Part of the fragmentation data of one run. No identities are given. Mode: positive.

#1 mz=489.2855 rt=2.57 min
(99.0642 | 53)
(116.0730 | 47)
(120.0832 | 163)
(121.0909 | 40)
(154.0776 | 114)
(166.1014 | 44)
(172.1072 | 41)
(181.1021 | 53)
(183.1505 | 68)
(197.1095 | 59)
(202.1192 | 64)
(210.0797 | 41)
(211.1458 | 196)
(212.1476 | 41)
(217.1336 | 201)
(229.1049 | 44)
(232.1274 | 41)
(233.1283 | 207)
(234.1420 | 67)
(235.1426 | 50)
(240.0996 | 50)
(244.1361 | 43)
(245.1295 | 999)
(246.1443 | 147)
(255.1122 | 40)
(261.1254 | 44)
(263.1342 | 143)
(281.9899 | 53)
(328.1699 | 46)
(339.1487 | 49)
(345.1853 | 58)
(374.2163 | 56)
(376.1729 | 90)
(379.0281 | 46)
(412.1467 | 49)
(476.3064 | 44)

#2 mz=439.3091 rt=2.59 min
(70.0677 | 72)
(86.0985 | 70)
(98.0616 | 35)
(116.0718 | 49)
(126.0581 | 51)
(132.1036 | 11)
(167.1436 | 13)
(183.1515 | 463)
(184.1560 | 41)
(195.1146 | 44)
(211.1478 | 190)
(212.1537 | 28)
(214.1238 | 15)
(229.0705 | 11)
(229.1567 | 999)
(230.1576 | 83)
(300.1919 | 12)
(324.2306 | 16)
(326.2083 | 682)
(327.2087 | 105)
(328.2007 | 22)

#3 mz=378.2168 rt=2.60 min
(70.0670 | 147)
(86.1013 | 226)
(87.0323 | 103)
(99.1212 | 106)
(116.0386 | 92)
(120.0829 | 215)
(132.1036 | 106)
(139.0871 | 96)
(147.1151 | 96)
(157.0618 | 222)
(165.1467 | 171)
(166.8484 | 103)
(167.0868 | 315)
(174.1198 | 120)
(178.0527 | 103)
(183.1435 | 240)
(184.1063 | 335)
(201.1266 | 202)
(203.0669 | 130)
(212.1057 | 503)
(213.1114 | 164)
(223.0696 | 106)
(229.1558 | 999)
(230.1575 | 127)
(239.1423 | 147)
(242.1482 | 113)
(253.9426 | 127)
(263.1372 | 175)
(264.1289 | 123)
(265.1346 | 106)
(270.1534 | 110)
(280.1624 | 127)
(293.1875 | 110)
(306.1626 | 164)
(311.1907 | 123)
(316.1558 | 99)

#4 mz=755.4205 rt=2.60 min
(70.0656 | 40)
(86.0976 | 45)
(116.0942 | 26)
(167.0832 | 81)
(176.0765 | 24)
(183.1475 | 35)
(184.1094 | 83)
(195.0801 | 53)
(203.0673 | 25)
(211.1435 | 23)
(212.1032 | 705)
(213.1043 | 38)
(226.1190 | 100)
(229.1575 | 999)
(230.1608 | 98)
(267.1349 | 24)
(270.1502 | 23)
(298.1459 | 26)
(299.1436 | 24)
(300.1282 | 34)
(309.1501 | 104)
(310.1432 | 24)
(316.1520 | 56)
(326.1738 | 78)
(327.1749 | 38)
(343.1960 | 30)
(354.1682 | 60)
(377.2149 | 39)
(413.2037 | 36)
(423.2243 | 37)
(440.2518 | 915)
(441.2539 | 131)
(472.2361 | 48)
(482.2314 | 28)
(511.2202 | 25)
(527.2487 | 52)

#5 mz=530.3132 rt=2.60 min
(70.0641 | 73)
(104.0546 | 78)
(120.0813 | 69)
(127.0900 | 201)
(129.1026 | 52)
(132.1036 | 44)
(146.0810 | 57)
(148.0753 | 52)
(155.0854 | 300)
(192.0356 | 44)
(199.1038 | 55)
(217.1296 | 48)
(219.0515 | 43)
(229.1563 | 999)
(230.1769 | 53)
(231.1475 | 55)
(240.1730 | 48)
(241.0287 | 41)
(244.1658 | 59)
(245.1223 | 87)
(252.1316 | 41)
(254.1153 | 46)
(255.0743 | 43)
(256.1209 | 55)
(274.1459 | 52)
(284.1278 | 55)
(286.1772 | 44)
(292.1189 | 68)
(302.1553 | 48)
(365.2083 | 48)
(383.2288 | 124)
(392.1568 | 59)
(395.2173 | 46)
(399.1935 | 80)
(490.2761 | 48)
(508.2200 | 52)

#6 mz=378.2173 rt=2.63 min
(70.0675 | 115)
(86.0983 | 315)
(112.0906 | 101)
(127.0829 | 84)
(154.0762 | 82)
(156.1002 | 77)
(157.0625 | 372)
(165.0976 | 74)
(167.0839 | 802)
(175.0726 | 365)
(178.0557 | 74)
(183.1518 | 125)
(184.1141 | 178)
(185.0868 | 84)
(195.0788 | 250)
(201.1251 | 125)
(211.1399 | 214)
(212.1080 | 233)
(217.1407 | 77)
(229.1537 | 999)
(239.1367 | 187)
(247.0628 | 74)
(262.1645 | 84)
(263.1456 | 91)
(265.1348 | 74)
(270.1439 | 127)
(279.1606 | 94)
(288.1563 | 82)
(292.1342 | 74)
(299.1879 | 74)
(300.1129 | 72)
(301.1315 | 94)
(302.1167 | 86)
(303.1257 | 74)
(309.1501 | 300)
(316.1466 | 91)

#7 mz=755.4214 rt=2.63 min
(70.0664 | 38)
(86.0985 | 30)
(167.0822 | 28)
(184.1080 | 145)
(195.0778 | 71)
(203.0677 | 17)
(211.1494 | 22)
(212.1045 | 499)
(213.1084 | 75)
(227.1339 | 19)
(229.1553 | 999)
(230.1607 | 95)
(264.1261 | 24)
(298.1422 | 23)
(300.1200 | 36)
(309.1526 | 75)
(316.1507 | 77)
(325.1847 | 26)
(326.1707 | 41)
(327.1697 | 34)
(343.1997 | 77)
(354.1697 | 31)
(355.1610 | 18)
(385.2038 | 20)
(413.1977 | 41)
(422.2344 | 17)
(423.2252 | 56)
(440.2490 | 588)
(441.2512 | 116)
(442.2501 | 20)
(482.2180 | 24)
(483.2281 | 18)
(510.2159 | 36)
(527.2423 | 36)
(553.3292 | 24)
(624.3065 | 20)

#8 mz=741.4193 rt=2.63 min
(70.0710 | 100)
(120.0830 | 157)
(155.0834 | 999)
(156.0843 | 94)
(171.1553 | 103)
(183.1519 | 331)
(188.1427 | 168)
(211.1434 | 271)
(212.1057 | 111)
(215.1261 | 97)
(217.1334 | 260)
(218.2316 | 120)
(230.1163 | 925)
(231.1157 | 163)
(240.1679 | 154)
(245.1319 | 480)
(252.1388 | 348)
(268.1679 | 111)
(270.1714 | 166)
(284.1380 | 197)
(285.1958 | 100)
(302.1480 | 194)
(337.2207 | 665)
(347.2133 | 146)
(365.2187 | 508)
(371.2086 | 108)
(387.2455 | 117)
(397.2095 | 97)
(399.1978 | 97)
(440.2507 | 231)
(484.2867 | 728)
(485.2989 | 134)
(497.2776 | 106)
(512.2879 | 634)
(513.2844 | 183)
(594.3324 | 360)

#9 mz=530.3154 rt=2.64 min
(116.0730 | 80)
(127.0829 | 58)
(153.1440 | 51)
(155.0856 | 275)
(156.0843 | 80)
(181.0990 | 69)
(200.1486 | 51)
(201.0875 | 65)
(217.1315 | 185)
(227.0955 | 54)
(229.1558 | 999)
(230.1605 | 208)
(241.0684 | 58)
(243.1412 | 63)
(245.1322 | 148)
(246.1420 | 56)
(257.1694 | 67)
(260.1045 | 54)
(266.0905 | 65)
(268.1668 | 123)
(270.1714 | 87)
(277.1408 | 58)
(286.1638 | 69)
(287.1765 | 85)
(306.1182 | 80)
(314.0760 | 74)
(318.1784 | 74)
(358.2140 | 72)
(383.2287 | 112)
(384.2231 | 132)
(395.2683 | 63)
(412.2373 | 72)
(414.2586 | 85)
(440.2766 | 60)
(459.7598 | 74)
(484.2966 | 67)

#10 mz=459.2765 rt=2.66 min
(70.0661 | 269)
(72.0829 | 85)
(84.0438 | 34)
(98.0636 | 166)
(126.0592 | 48)
(150.0051 | 27)
(159.0927 | 42)
(166.0856 | 37)
(169.1343 | 512)
(170.1446 | 43)
(192.0798 | 45)
(195.1191 | 131)
(196.1202 | 32)
(197.1318 | 226)
(199.1239 | 27)
(205.1388 | 42)
(211.1527 | 28)
(212.0892 | 35)
(218.2222 | 46)
(236.0672 | 29)
(245.1230 | 39)
(251.1414 | 56)
(258.0423 | 41)
(263.1404 | 999)
(264.1466 | 137)
(265.1500 | 79)
(282.8682 | 35)
(283.0826 | 35)
(288.1237 | 34)
(334.1433 | 34)
(360.1916 | 580)
(361.2032 | 52)
(362.2102 | 29)
(364.2149 | 46)
(366.1225 | 33)
(393.7490 | 45)

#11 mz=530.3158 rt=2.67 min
(70.0656 | 46)
(98.0644 | 56)
(116.0730 | 49)
(120.0813 | 161)
(127.0889 | 253)
(129.1027 | 49)
(155.0825 | 212)
(156.0843 | 81)
(171.1135 | 40)
(181.0934 | 43)
(185.1559 | 45)
(202.0919 | 43)
(209.1292 | 60)
(215.0886 | 48)
(217.1332 | 189)
(227.1112 | 40)
(229.1541 | 999)
(230.1553 | 153)
(240.1785 | 49)
(245.1312 | 81)
(255.0678 | 54)
(264.0150 | 51)
(266.1112 | 49)
(274.1566 | 41)
(284.1591 | 62)
(285.1411 | 40)
(286.1762 | 138)
(289.1633 | 68)
(302.1571 | 46)
(353.2849 | 43)
(370.2196 | 45)
(371.1891 | 52)
(383.2244 | 134)
(384.2328 | 48)
(393.2085 | 54)
(394.2171 | 57)

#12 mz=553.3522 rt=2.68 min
(86.1034 | 73)
(116.0730 | 50)
(121.0838 | 66)
(167.1156 | 59)
(183.1089 | 140)
(195.1306 | 66)
(197.1301 | 64)
(200.1445 | 69)
(201.1258 | 155)
(211.1486 | 183)
(212.1167 | 66)
(213.0893 | 135)
(217.1313 | 82)
(229.1570 | 995)
(230.1118 | 69)
(243.0914 | 119)
(244.1659 | 55)
(245.9520 | 71)
(252.1253 | 55)
(280.0665 | 53)
(290.1396 | 75)
(308.2183 | 85)
(325.1975 | 96)
(326.2061 | 999)
(327.2148 | 69)
(333.9918 | 57)
(339.3012 | 62)
(402.2047 | 59)
(405.2400 | 101)
(406.6655 | 62)
(422.2421 | 48)
(437.1391 | 62)
(438.6997 | 59)
(439.2873 | 55)
(522.2101 | 48)
(535.1803 | 50)

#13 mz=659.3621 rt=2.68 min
(70.0653 | 78)
(84.0730 | 69)
(118.0868 | 74)
(133.0577 | 80)
(141.0916 | 96)
(169.0990 | 313)
(183.1420 | 67)
(199.1077 | 246)
(209.0831 | 67)
(211.1401 | 94)
(217.1332 | 232)
(227.1062 | 275)
(229.1221 | 317)
(245.1196 | 63)
(246.1334 | 60)
(247.1281 | 74)
(263.1251 | 65)
(296.1198 | 65)
(311.1603 | 63)
(316.1722 | 103)
(326.1827 | 118)
(327.1742 | 65)
(338.1047 | 67)
(341.1794 | 80)
(344.1849 | 999)
(370.1460 | 63)
(374.1715 | 96)
(384.1420 | 69)
(409.2016 | 74)
(411.7197 | 87)
(459.1995 | 72)
(470.5647 | 94)
(474.9857 | 67)
(491.2489 | 203)
(560.2741 | 69)
(655.3779 | 80)

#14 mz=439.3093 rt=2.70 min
(70.0668 | 125)
(86.0982 | 89)
(98.0625 | 34)
(116.0735 | 129)
(126.0591 | 27)
(127.0641 | 20)
(155.1514 | 13)
(167.1584 | 28)
(183.1524 | 999)
(184.1554 | 86)
(185.1598 | 12)
(211.1473 | 935)
(212.1493 | 124)
(229.1566 | 248)
(230.1595 | 18)
(255.1747 | 13)
(324.2311 | 59)
(325.2358 | 14)
(326.2094 | 192)
(327.2144 | 42)
(328.2057 | 11)

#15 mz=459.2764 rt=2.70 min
(98.0603 | 61)
(126.0616 | 30)
(153.1440 | 84)
(159.0767 | 33)
(166.0819 | 50)
(169.1365 | 230)
(170.1398 | 34)
(195.1138 | 220)
(197.1305 | 203)
(198.1360 | 116)
(211.0749 | 35)
(213.1302 | 34)
(226.1552 | 30)
(232.0789 | 40)
(244.1760 | 32)
(245.1231 | 32)
(251.1256 | 49)
(261.1232 | 44)
(263.1426 | 999)
(264.1448 | 130)
(265.1452 | 28)
(269.2084 | 41)
(272.0920 | 50)
(297.1771 | 30)
(312.1690 | 29)
(313.1843 | 32)
(320.2397 | 42)
(334.2017 | 39)
(348.1854 | 31)
(360.1905 | 413)
(361.1952 | 114)
(364.2208 | 98)
(368.0277 | 29)
(392.2455 | 35)
(404.6501 | 38)
(451.7452 | 30)

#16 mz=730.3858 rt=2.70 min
(70.0654 | 34)
(84.0789 | 15)
(101.1080 | 13)
(115.0931 | 15)
(129.1072 | 48)
(130.0954 | 45)
(131.1093 | 13)
(147.1155 | 131)
(167.0816 | 56)
(177.1100 | 11)
(209.1337 | 21)
(211.1528 | 13)
(212.0428 | 13)
(215.0823 | 15)
(217.1369 | 286)
(218.1351 | 56)
(226.1562 | 140)
(227.1601 | 21)
(243.0842 | 43)
(244.1687 | 999)
(245.1653 | 156)
(257.1013 | 39)
(258.1022 | 13)
(314.0196 | 12)
(316.1693 | 16)
(326.1754 | 13)
(340.1313 | 124)
(341.1406 | 32)
(342.1368 | 13)
(361.1878 | 13)
(391.2252 | 54)
(459.2082 | 29)
(487.1941 | 28)
(488.2863 | 186)
(489.2782 | 43)
(503.2179 | 13)

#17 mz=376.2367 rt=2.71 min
(70.0657 | 81)
(71.0615 | 124)
(86.0955 | 118)
(120.0830 | 228)
(140.1492 | 87)
(157.0813 | 90)
(166.0901 | 90)
(194.1437 | 58)
(209.1293 | 69)
(211.1435 | 55)
(212.1034 | 78)
(215.0981 | 92)
(217.1314 | 110)
(229.1559 | 999)
(230.1594 | 193)
(234.1322 | 55)
(235.1281 | 61)
(239.1130 | 55)
(240.1292 | 84)
(244.1760 | 130)
(245.1389 | 90)
(247.3034 | 107)
(257.0911 | 69)
(263.1521 | 61)
(264.0980 | 87)
(268.0697 | 81)
(277.1515 | 95)
(281.1284 | 84)
(281.9471 | 69)
(296.1857 | 64)
(348.0571 | 61)

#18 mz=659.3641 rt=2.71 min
(70.0678 | 46)
(86.0999 | 74)
(102.0554 | 49)
(118.0868 | 50)
(120.0846 | 180)
(121.0909 | 44)
(141.1036 | 95)
(169.0974 | 176)
(170.0961 | 52)
(188.0816 | 55)
(199.1081 | 181)
(200.1107 | 44)
(213.1435 | 47)
(217.1369 | 85)
(227.1055 | 380)
(228.0984 | 43)
(229.1258 | 165)
(243.1412 | 43)
(244.1665 | 46)
(245.1286 | 172)
(247.1304 | 112)
(269.1143 | 47)
(315.1727 | 52)
(316.1606 | 88)
(318.1785 | 46)
(326.1739 | 76)
(344.1848 | 999)
(345.1876 | 202)
(374.1607 | 72)
(377.2186 | 52)
(392.1950 | 47)
(413.2051 | 50)
(491.2479 | 135)
(492.2703 | 82)
(560.2581 | 90)
(589.3229 | 47)

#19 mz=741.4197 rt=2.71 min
(134.0670 | 125)
(155.0815 | 295)
(156.0843 | 97)
(179.1773 | 137)
(183.1508 | 179)
(188.1379 | 94)
(217.1354 | 483)
(218.1469 | 94)
(218.2317 | 121)
(230.1158 | 999)
(231.1155 | 143)
(232.1080 | 131)
(234.1322 | 125)
(240.1786 | 121)
(244.1062 | 112)
(245.1272 | 206)
(250.1482 | 100)
(252.1331 | 167)
(284.1262 | 100)
(302.1609 | 328)
(324.2329 | 143)
(330.9006 | 94)
(337.2280 | 167)
(338.2155 | 94)
(365.2206 | 367)
(371.2065 | 228)
(440.2499 | 134)
(461.2686 | 112)
(480.2653 | 109)
(484.2899 | 604)
(493.1881 | 103)
(498.2544 | 164)
(512.2862 | 580)
(513.2775 | 158)
(558.2648 | 103)
(562.7769 | 118)

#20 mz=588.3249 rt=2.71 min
(70.0674 | 131)
(101.0726 | 86)
(116.0730 | 68)
(129.1100 | 73)
(131.0801 | 63)
(150.0598 | 89)
(155.1143 | 89)
(159.0928 | 66)
(183.1186 | 149)
(199.1086 | 238)
(201.1056 | 86)
(217.1387 | 182)
(218.1375 | 73)
(227.1029 | 316)
(228.1116 | 68)
(229.1393 | 109)
(230.1119 | 73)
(243.1015 | 71)
(245.1276 | 238)
(246.1220 | 104)
(247.1297 | 68)
(263.1416 | 76)
(298.1891 | 86)
(327.1892 | 81)
(337.2147 | 73)
(339.2192 | 78)
(340.1355 | 73)
(344.1806 | 999)
(345.1902 | 76)
(360.0896 | 83)
(377.1938 | 73)
(384.7078 | 86)
(385.0955 | 76)
(392.1892 | 68)
(491.2366 | 106)
(492.2465 | 142)

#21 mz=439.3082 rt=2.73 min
(70.0673 | 73)
(71.0669 | 14)
(84.0790 | 16)
(86.0972 | 159)
(98.0635 | 50)
(116.0723 | 181)
(126.0547 | 19)
(140.1417 | 12)
(167.1551 | 14)
(182.1526 | 12)
(183.1513 | 999)
(184.1535 | 135)
(186.0940 | 11)
(210.9955 | 11)
(211.1471 | 839)
(212.1502 | 84)
(229.1564 | 266)
(230.1583 | 63)
(255.1753 | 25)
(278.2245 | 13)
(278.9798 | 16)
(290.0097 | 13)
(309.1930 | 11)
(324.2330 | 88)
(325.0945 | 14)
(325.2324 | 21)
(326.2128 | 172)
(327.2061 | 27)
(342.2350 | 16)

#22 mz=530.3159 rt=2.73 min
(70.0710 | 107)
(101.0727 | 33)
(120.0827 | 132)
(121.0910 | 30)
(126.0576 | 30)
(127.0891 | 194)
(128.0837 | 33)
(155.0833 | 503)
(156.0924 | 32)
(183.1525 | 46)
(212.1544 | 30)
(217.1362 | 197)
(218.1392 | 32)
(228.1054 | 32)
(229.1574 | 999)
(230.1560 | 194)
(232.1665 | 36)
(240.1788 | 35)
(245.1301 | 209)
(268.1638 | 72)
(270.1475 | 58)
(284.1450 | 79)
(286.1796 | 290)
(295.1228 | 31)
(302.1602 | 79)
(303.1482 | 34)
(320.1601 | 30)
(382.1620 | 30)
(383.2285 | 301)
(384.2340 | 106)
(393.2208 | 47)
(393.3448 | 37)
(433.2171 | 33)
(484.2987 | 52)
(500.2344 | 34)
(512.2814 | 45)

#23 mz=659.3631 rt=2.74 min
(70.0677 | 28)
(120.0848 | 33)
(141.1064 | 95)
(169.0989 | 204)
(170.1040 | 27)
(183.1210 | 22)
(199.1099 | 171)
(200.1144 | 31)
(217.1368 | 82)
(227.1050 | 373)
(228.1079 | 39)
(229.1215 | 143)
(230.1218 | 28)
(245.1284 | 125)
(247.1339 | 91)
(266.1531 | 24)
(288.1674 | 22)
(298.1594 | 60)
(299.1709 | 17)
(316.1650 | 95)
(317.1683 | 50)
(326.1701 | 53)
(344.1841 | 999)
(345.1883 | 176)
(346.1844 | 25)
(370.8458 | 17)
(374.1762 | 42)
(413.2115 | 46)
(414.2201 | 36)
(443.2511 | 16)
(491.2523 | 126)
(492.2545 | 39)
(528.7126 | 18)
(542.2629 | 37)
(588.3042 | 25)
(589.3016 | 21)

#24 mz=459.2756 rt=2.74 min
(70.0679 | 90)
(98.0609 | 52)
(126.0576 | 52)
(147.0612 | 49)
(162.0733 | 50)
(165.1551 | 58)
(166.0927 | 75)
(169.1370 | 369)
(181.1365 | 47)
(187.0952 | 42)
(188.0817 | 46)
(197.1290 | 182)
(201.0876 | 35)
(222.0240 | 36)
(229.1366 | 33)
(232.1470 | 35)
(240.0962 | 33)
(244.1232 | 55)
(259.1086 | 35)
(261.1234 | 38)
(263.1405 | 999)
(264.1414 | 130)
(283.1795 | 36)
(285.0811 | 44)
(287.1944 | 53)
(302.1502 | 53)
(318.2129 | 80)
(349.0450 | 60)
(360.1914 | 361)
(361.2002 | 64)
(362.1942 | 39)
(364.2222 | 64)
(365.2210 | 38)
(385.1458 | 36)
(408.2356 | 38)
(451.0956 | 53)

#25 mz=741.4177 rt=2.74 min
(127.0892 | 191)
(155.0819 | 372)
(183.1527 | 230)
(185.1661 | 77)
(211.1517 | 112)
(217.1340 | 241)
(230.1165 | 999)
(231.1207 | 187)
(235.0990 | 83)
(240.1758 | 172)
(245.1290 | 214)
(252.1370 | 285)
(263.1357 | 120)
(268.1649 | 100)
(284.1395 | 175)
(285.1917 | 93)
(302.1481 | 199)
(313.1905 | 139)
(324.1069 | 83)
(326.2102 | 98)
(337.2281 | 588)
(338.2361 | 164)
(365.2196 | 471)
(366.2214 | 204)
(371.2077 | 91)
(397.2353 | 79)
(399.2015 | 114)
(484.2917 | 399)
(485.2898 | 137)
(497.2764 | 93)
(512.2864 | 999)
(513.2930 | 374)
(514.2949 | 100)
(577.3103 | 87)
(594.3218 | 118)
(595.3398 | 77)

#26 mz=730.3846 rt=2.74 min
(70.0604 | 67)
(86.0955 | 81)
(147.1231 | 86)
(155.1145 | 57)
(169.0854 | 92)
(209.0188 | 70)
(211.1529 | 167)
(212.0987 | 95)
(217.1332 | 254)
(226.1554 | 81)
(229.1462 | 105)
(244.1670 | 999)
(245.1668 | 316)
(246.1322 | 62)
(261.1646 | 57)
(262.1441 | 57)
(316.1582 | 65)
(325.1290 | 76)
(340.1268 | 143)
(344.1797 | 70)
(345.1856 | 86)
(363.0803 | 73)
(372.2095 | 70)
(379.1898 | 95)
(391.2365 | 76)
(410.1309 | 73)
(434.1994 | 59)
(461.2101 | 65)
(467.2113 | 73)
(487.1944 | 151)
(488.3073 | 113)
(537.5280 | 124)
(562.3087 | 84)
(597.3600 | 100)
(612.2039 | 62)
(657.3873 | 57)

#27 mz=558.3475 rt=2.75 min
(70.0646 | 25)
(98.0582 | 26)
(115.0864 | 30)
(126.0595 | 69)
(132.0818 | 22)
(138.0669 | 30)
(141.1395 | 26)
(144.0775 | 26)
(169.1351 | 22)
(171.1523 | 90)
(172.1575 | 22)
(195.1174 | 47)
(197.1304 | 61)
(199.1761 | 30)
(203.1083 | 24)
(211.1436 | 26)
(217.1371 | 36)
(227.0957 | 37)
(242.1585 | 54)
(245.1253 | 40)
(252.1180 | 23)
(263.1431 | 741)
(264.1474 | 158)
(294.1710 | 25)
(326.2173 | 24)
(327.2204 | 26)
(335.1231 | 31)
(342.6560 | 26)
(360.0019 | 26)
(360.1932 | 999)
(361.1929 | 157)
(362.1982 | 63)
(399.0285 | 24)
(431.6796 | 37)
(516.2270 | 28)
(556.3542 | 24)

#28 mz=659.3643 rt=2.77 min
(70.0667 | 20)
(120.0837 | 73)
(141.1052 | 124)
(169.0995 | 286)
(170.1064 | 19)
(183.1111 | 27)
(199.1097 | 174)
(200.1132 | 21)
(211.1066 | 10)
(217.1364 | 48)
(227.1046 | 324)
(228.1071 | 27)
(229.1213 | 93)
(245.1280 | 93)
(247.1291 | 81)
(270.1631 | 33)
(298.1586 | 54)
(316.1658 | 83)
(317.1784 | 22)
(326.1760 | 65)
(327.1639 | 12)
(344.1841 | 999)
(345.1842 | 139)
(346.1879 | 35)
(374.1752 | 28)
(375.1702 | 16)
(385.2186 | 11)
(392.1870 | 10)
(413.2197 | 45)
(471.2222 | 25)
(491.2512 | 118)
(492.2592 | 39)
(542.2671 | 26)
(543.2570 | 19)
(588.2974 | 40)

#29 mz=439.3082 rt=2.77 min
(70.0665 | 56)
(86.1009 | 78)
(102.0554 | 26)
(110.0754 | 22)
(116.0740 | 172)
(120.0853 | 49)
(126.0558 | 24)
(142.0876 | 23)
(156.0765 | 20)
(169.1683 | 24)
(183.1517 | 743)
(184.1543 | 82)
(195.0952 | 30)
(197.1662 | 45)
(210.0852 | 25)
(211.1460 | 999)
(212.1473 | 59)
(223.0984 | 22)
(229.1568 | 359)
(230.1508 | 34)
(244.1662 | 19)
(248.1462 | 22)
(262.1234 | 28)
(266.1843 | 25)
(285.1888 | 22)
(296.2298 | 26)
(310.1463 | 24)
(316.1582 | 19)
(324.2264 | 21)
(326.2065 | 114)
(334.1203 | 20)
(374.2166 | 24)
(383.0097 | 24)
(417.0138 | 32)
(418.2252 | 25)
(419.1381 | 20)

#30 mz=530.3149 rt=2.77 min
(102.0619 | 21)
(120.0808 | 69)
(127.0856 | 104)
(145.0584 | 25)
(155.0842 | 235)
(174.0948 | 21)
(183.1524 | 35)
(197.1393 | 21)
(201.1599 | 30)
(211.1505 | 28)
(217.1367 | 71)
(229.1578 | 999)
(230.1569 | 70)
(240.1689 | 30)
(245.1347 | 46)
(246.1322 | 21)
(252.1359 | 24)
(263.1357 | 21)
(270.1500 | 38)
(274.1641 | 25)
(284.1388 | 55)
(285.1457 | 69)
(286.1773 | 146)
(289.1420 | 21)
(302.1528 | 32)
(303.1592 | 27)
(326.1987 | 22)
(371.2062 | 22)
(383.2314 | 70)
(384.2299 | 30)
(391.6779 | 30)
(393.2057 | 46)
(399.2278 | 30)
(406.1648 | 23)
(417.0919 | 23)
(441.0396 | 28)

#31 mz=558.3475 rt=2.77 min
(70.0661 | 80)
(116.0731 | 22)
(120.0831 | 20)
(126.0488 | 26)
(129.1100 | 21)
(142.0952 | 21)
(150.0677 | 23)
(155.0827 | 27)
(161.0768 | 25)
(166.0865 | 33)
(167.0924 | 24)
(169.1303 | 25)
(171.1472 | 25)
(172.1492 | 20)
(185.0940 | 19)
(192.0889 | 18)
(195.1202 | 108)
(199.1508 | 42)
(201.1247 | 26)
(213.1210 | 23)
(229.1559 | 62)
(230.1558 | 40)
(245.1256 | 38)
(263.1398 | 999)
(264.1445 | 81)
(265.1471 | 36)
(270.1506 | 21)
(327.2125 | 21)
(338.0816 | 21)
(342.1842 | 18)
(344.1679 | 25)
(360.1945 | 968)
(361.1936 | 203)
(362.1963 | 29)
(470.8556 | 28)
(558.3556 | 18)

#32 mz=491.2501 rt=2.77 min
(104.0572 | 90)
(116.0710 | 154)
(120.0831 | 309)
(172.0739 | 124)
(173.1183 | 178)
(179.1091 | 80)
(181.1022 | 181)
(182.1071 | 114)
(201.1109 | 426)
(202.1165 | 141)
(211.0695 | 124)
(217.1378 | 543)
(218.1321 | 208)
(219.1461 | 77)
(229.1056 | 375)
(230.1071 | 104)
(239.0934 | 77)
(245.1285 | 657)
(246.1422 | 121)
(255.1022 | 101)
(256.2029 | 87)
(257.1424 | 77)
(263.1428 | 345)
(277.1729 | 67)
(282.9435 | 87)
(285.1780 | 101)
(358.1636 | 171)
(360.1953 | 181)
(376.1645 | 999)
(381.1284 | 77)
(394.1795 | 70)
(400.2517 | 107)
(424.2822 | 121)
(440.2101 | 101)
(473.2097 | 80)
(474.2086 | 77)

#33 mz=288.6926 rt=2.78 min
(70.0676 | 66)
(86.0991 | 125)
(93.0432 | 137)
(95.0645 | 46)
(105.0715 | 54)
(110.0745 | 999)
(116.0679 | 101)
(145.0431 | 64)
(155.0986 | 66)
(161.1091 | 44)
(178.1377 | 669)
(183.1494 | 68)
(189.1146 | 38)
(193.1415 | 44)
(196.1740 | 56)
(206.1309 | 105)
(221.1510 | 68)
(222.1474 | 44)
(223.1583 | 689)
(224.1619 | 28)
(234.1170 | 30)
(251.1450 | 34)
(252.1585 | 77)
(256.1213 | 97)

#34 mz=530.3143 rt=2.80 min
(70.0684 | 68)
(120.0826 | 75)
(127.0871 | 104)
(131.0509 | 18)
(137.0726 | 18)
(155.0854 | 201)
(183.1451 | 29)
(209.1109 | 21)
(215.0794 | 36)
(217.1367 | 127)
(229.1567 | 999)
(230.1583 | 75)
(231.1671 | 19)
(232.1566 | 20)
(234.1128 | 19)
(240.1786 | 25)
(241.1576 | 22)
(245.1341 | 45)
(256.1416 | 20)
(268.1845 | 18)
(269.1523 | 24)
(270.1414 | 31)
(274.1594 | 27)
(284.1413 | 69)
(286.1776 | 140)
(288.1780 | 19)
(302.1484 | 32)
(360.2073 | 22)
(365.2183 | 21)
(371.2083 | 25)
(376.2222 | 18)
(383.2281 | 127)
(384.2281 | 25)
(388.1536 | 27)
(393.2248 | 22)
(425.8195 | 23)

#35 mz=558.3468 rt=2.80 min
(70.0657 | 37)
(84.0439 | 35)
(151.0923 | 23)
(157.1293 | 24)
(166.0901 | 25)
(167.1133 | 34)
(169.1350 | 27)
(171.1462 | 153)
(172.1574 | 25)
(195.1151 | 71)
(197.1303 | 30)
(199.1447 | 43)
(200.1507 | 28)
(201.1315 | 28)
(223.1174 | 28)
(230.1507 | 37)
(241.0784 | 25)
(245.1131 | 25)
(263.1404 | 999)
(264.1474 | 105)
(268.1637 | 32)
(309.0807 | 30)
(319.1685 | 23)
(326.2028 | 43)
(327.2040 | 30)
(349.1282 | 26)
(360.1952 | 973)
(361.1988 | 161)
(362.2025 | 54)
(424.1901 | 33)
(425.3066 | 24)
(457.2214 | 25)
(459.2681 | 28)
(478.2979 | 25)
(486.6842 | 32)
(501.2039 | 24)

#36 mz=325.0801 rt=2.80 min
(73.0143 | 91)
(95.0893 | 83)
(99.0325 | 64)
(100.0308 | 112)
(102.0361 | 102)
(120.0551 | 93)
(126.0360 | 85)
(128.0503 | 125)
(139.0572 | 59)
(146.0287 | 454)
(147.0345 | 198)
(153.0573 | 88)
(164.0837 | 75)
(170.0896 | 69)
(172.0482 | 881)
(174.0409 | 67)
(178.0784 | 77)
(180.0488 | 379)
(182.0899 | 67)
(185.1213 | 51)
(190.0325 | 999)
(193.0440 | 75)
(197.0855 | 59)
(206.0254 | 80)
(211.0880 | 99)
(218.0528 | 112)
(221.9953 | 85)
(224.0187 | 59)
(235.0988 | 72)
(243.0121 | 77)
(244.1262 | 69)
(249.1210 | 107)
(259.0468 | 61)
(263.0425 | 72)
(282.0970 | 59)
(284.2099 | 61)

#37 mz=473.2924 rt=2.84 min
(86.1013 | 67)
(159.0927 | 76)
(165.1020 | 59)
(172.1155 | 69)
(181.0591 | 48)
(183.1492 | 102)
(202.1101 | 55)
(211.1341 | 76)
(213.1208 | 69)
(214.1362 | 78)
(217.1336 | 488)
(218.1374 | 78)
(224.1562 | 57)
(226.1327 | 57)
(229.1564 | 999)
(230.1561 | 145)
(233.1287 | 131)
(245.1329 | 62)
(247.0628 | 64)
(250.1783 | 48)
(251.1067 | 52)
(252.0570 | 64)
(253.1409 | 93)
(268.1740 | 69)
(270.1399 | 69)
(296.7233 | 76)
(306.1404 | 50)
(323.2121 | 62)
(346.1807 | 107)
(360.1938 | 71)
(369.2147 | 62)
(376.2262 | 131)
(391.1100 | 69)
(399.7541 | 64)
(400.2003 | 71)
(471.1179 | 62)

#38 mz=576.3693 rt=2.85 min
(110.0667 | 70)
(116.0661 | 64)
(136.0892 | 93)
(144.0391 | 80)
(167.1184 | 70)
(180.0057 | 59)
(183.1526 | 345)
(184.0777 | 67)
(195.1306 | 67)
(197.1033 | 77)
(206.1347 | 57)
(211.1457 | 999)
(212.1820 | 59)
(223.1566 | 633)
(224.1658 | 252)
(229.1537 | 296)
(251.1526 | 304)
(267.1833 | 108)
(297.1737 | 72)
(299.1107 | 64)
(303.0701 | 88)
(304.1919 | 75)
(318.1898 | 80)
(320.2168 | 59)
(323.1663 | 75)
(325.1975 | 64)
(326.2094 | 193)
(327.2069 | 126)
(352.6741 | 103)
(361.1877 | 70)
(370.1828 | 82)
(405.1886 | 62)
(461.2977 | 103)
(485.2788 | 54)
(511.7035 | 64)
(573.3499 | 62)

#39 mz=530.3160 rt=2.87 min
(70.0671 | 36)
(120.0860 | 42)
(127.0891 | 163)
(132.0998 | 14)
(155.0836 | 336)
(183.1493 | 38)
(217.1345 | 38)
(229.1567 | 999)
(230.1604 | 78)
(231.1690 | 10)
(245.1285 | 29)
(252.1373 | 11)
(256.1453 | 26)
(274.1592 | 20)
(284.1417 | 70)
(286.1815 | 19)
(302.1451 | 22)
(337.2239 | 11)
(371.2126 | 10)
(376.2236 | 21)
(383.2308 | 31)
(384.2368 | 11)
(393.2049 | 14)

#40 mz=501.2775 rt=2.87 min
(70.0667 | 165)
(116.0385 | 47)
(120.0794 | 102)
(133.0618 | 105)
(136.0796 | 82)
(137.0760 | 68)
(155.0810 | 156)
(159.0926 | 61)
(183.1493 | 352)
(184.0750 | 112)
(184.1457 | 53)
(188.1159 | 53)
(204.1355 | 47)
(211.1423 | 70)
(213.0858 | 77)
(217.1338 | 184)
(229.0989 | 180)
(230.1144 | 999)
(231.1156 | 71)
(233.1295 | 140)
(240.1681 | 91)
(245.1319 | 119)
(251.1569 | 71)
(252.1348 | 69)
(261.1226 | 160)
(290.1592 | 59)
(301.1941 | 161)
(329.1838 | 88)
(337.2224 | 295)
(338.2263 | 140)
(365.2285 | 108)
(387.1978 | 65)
(390.1678 | 59)
(399.2123 | 67)
(408.1906 | 85)
(476.2789 | 47)

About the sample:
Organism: Pseudomonas aeruginosa
Acquired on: microTOF LC
Strain: PA14
Extract: ethyl acetate/methanol
Genotype: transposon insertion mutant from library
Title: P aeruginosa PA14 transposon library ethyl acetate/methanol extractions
